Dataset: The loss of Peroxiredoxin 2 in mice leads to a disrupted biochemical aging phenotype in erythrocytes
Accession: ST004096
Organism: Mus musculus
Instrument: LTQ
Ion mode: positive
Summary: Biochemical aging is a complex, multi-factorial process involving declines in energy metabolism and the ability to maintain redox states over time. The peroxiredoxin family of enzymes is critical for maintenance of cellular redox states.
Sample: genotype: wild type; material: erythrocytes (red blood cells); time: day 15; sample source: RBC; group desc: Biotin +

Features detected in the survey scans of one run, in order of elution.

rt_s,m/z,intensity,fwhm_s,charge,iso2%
308,213.1,6.3e4,2,-,-
308,858.9,4.1e4,3,-,-
308,436.3,3.9e4,6,-,-
308,655.2,2.4e4,3,-,-
308,407.2,1.9e4,15,-,-
308,724.3,9.8e3,4,-,-
308,776.8,7.0e4,3,-,-
308,510.1,6.0e4,2,-,-
308,660.9,5.8e4,2,1,-
308,434.4,5.8e4,3,-,-
308,305.2,4.2e4,2,-,-
308,680.4,3.9e4,3,-,-
308,678.2,2.9e4,2,-,-
308,664.8,2.6e4,3,-,-
308,221.2,2.4e4,4,-,-
308,686.9,2.2e4,4,-,-
308,656.5,2.1e4,4,-,-
308,580.0,2.0e4,5,-,-
308,778.3,2.0e4,4,-,-
308,647.8,1.9e4,3,-,-
308,545.2,1.8e4,5,-,-
308,566.2,1.7e4,4,-,-
308,651.6,1.7e4,2,-,-
308,494.5,1.6e4,3,-,-
308,500.9,1.2e4,2,-,-
308,546.1,1.2e4,3,-,-
309,306.1,5.7e4,2,-,-
309,684.2,5.1e4,3,-,-
309,258.1,4.9e4,4,-,-
309,812.3,4.7e4,6,-,-
309,366.5,4.4e4,3,-,-
309,388.3,4.4e4,2,-,-
309,450.0,4.1e4,5,-,-
309,272.1,4.1e4,6,-,-
309,826.7,3.9e4,2,-,-
309,259.2,3.6e4,5,-,-
309,314.1,3.2e4,6,-,-
309,614.2,3.2e4,5,1,-
309,369.3,3.2e4,4,-,-
309,333.1,3.0e4,5,-,-
309,663.4,2.8e4,4,-,-
309,807.5,2.5e4,3,-,-
309,793.6,2.4e4,4,-,-
309,392.2,2.4e4,7,-,-
309,334.4,2.4e4,5,-,-
309,971.5,2.1e4,2,-,-
309,600.4,2.0e4,6,-,-
309,573.5,1.9e4,4,-,-
309,522.1,1.8e4,2,-,-
309,523.2,1.8e4,2,-,-
309,553.1,1.7e4,4,-,-
309,482.1,1.7e4,2,-,-
309,652.6,1.7e4,2,-,-
309,728.0,1.7e4,3,-,-
309,753.7,1.7e4,3,-,-
309,641.4,1.5e4,3,-,-
309,617.3,1.4e4,9,-,-
309,759.6,1.4e4,4,-,-
309,682.6,1.2e4,2,-,-
309,771.5,1.1e4,4,-,-
309,567.2,1.0e4,4,-,-
309,841.5,9.4e3,4,-,-
309,329.2,5.0e4,4,-,-
309,409.2,4.3e4,4,-,-
309,526.4,2.4e4,3,-,-
309,700.2,2.2e4,3,-,-
309,620.4,1.9e4,5,-,-
309,693.4,1.5e4,9,-,-
309,626.8,1.4e4,2,-,-
309,584.7,1.3e4,2,-,-
310,244.1,6.4e4,3,-,-
310,292.1,6.2e4,2,-,-
310,387.2,5.6e4,2,-,-
310,320.2,4.8e4,2,-,-
310,337.2,4.7e4,4,-,-
310,504.4,4.2e4,4,-,-
310,536.0,3.8e4,3,-,-
310,538.5,3.7e4,2,-,-
310,328.2,3.7e4,3,-,-
310,307.1,2.9e4,9,-,-
310,676.7,2.9e4,2,-,-
310,347.6,1.9e4,2,-,-
310,500.0,1.7e4,2,-,-
310,469.1,1.6e4,6,-,-
310,714.1,1.4e4,4,-,-
310,784.5,7.3e4,2,-,-
310,319.3,6.6e4,5,-,-
310,765.4,6.0e4,6,-,-
310,243.3,5.6e4,2,-,-
310,694.8,4.5e4,2,-,-
310,505.3,4.1e4,2,1,-
310,621.5,4.1e4,2,-,-
310,672.5,2.9e4,2,-,-
310,616.3,2.4e4,3,-,-
310,808.5,2.0e4,4,-,-
310,521.1,1.5e4,3,-,-
310,478.5,4.2e4,2,-,-
310,403.2,3.6e4,3,-,-
310,754.4,3.1e4,2,-,-
310,696.6,3.0e4,3,-,-
